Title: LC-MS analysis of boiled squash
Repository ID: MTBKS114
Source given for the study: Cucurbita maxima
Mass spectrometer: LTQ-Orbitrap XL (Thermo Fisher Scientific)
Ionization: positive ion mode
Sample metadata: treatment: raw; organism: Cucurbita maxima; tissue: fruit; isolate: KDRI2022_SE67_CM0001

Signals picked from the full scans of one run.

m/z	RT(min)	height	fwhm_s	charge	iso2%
235.073	23.34	1.1e5	10	2	-
173.096	23.34	1.0e5	9	-	-
475.155	23.34	9.1e4	9	-	-
883.357	23.34	8.2e4	7	-	-
492.105	23.34	8.2e4	10	-	-
825.375	23.34	7.5e4	7	-	-
317.149	23.37	5.4e5	9	1	-
347.185	23.37	1.5e5	9	-	-
529.170	23.37	9.4e4	9	1	-
693.277	23.37	8.1e4	9	1	-
599.233	23.37	7.6e4	9	-	-
695.292	23.40	3.5e5	14	1	6
434.238	23.40	1.3e5	9	1	-
430.243	23.40	1.1e5	7	1	-
219.138	23.40	9.8e4	7	-	-
446.195	23.40	8.1e4	26	-	-
207.138	23.42	8.3e4	14	-	-
371.206	23.48	6.8e5	10	1	-
416.264	23.48	2.4e5	9	1	-
689.279	23.48	1.6e5	10	1	-
712.355	23.48	8.3e4	9	1	-
443.170	23.51	1.2e5	12	1	-
393.188	23.51	7.8e4	10	-	-
235.185	23.54	1.8e5	51	-	-
291.097	23.57	1.4e5	9	1	-
349.201	23.57	8.2e4	12	-	-
660.286	23.59	9.0e4	9	-	-
643.260	23.59	8.5e4	7	1	-
534.218	23.62	3.5e5	10	1	-
377.181	23.62	2.2e5	9	1	-
412.218	23.62	2.2e5	9	1	-
450.233	23.65	5.5e5	9	1	-
271.154	23.65	4.4e5	9	1	-
253.143	23.65	3.8e5	9	1	-
172.133	23.65	1.8e5	17	1	-
433.207	23.65	1.4e5	9	1	-
455.189	23.65	1.2e5	9	-	-
1096.435	23.65	8.7e4	13	1	-
478.265	23.65	7.5e4	9	-	-
241.203	23.68	5.8e5	9	2	-
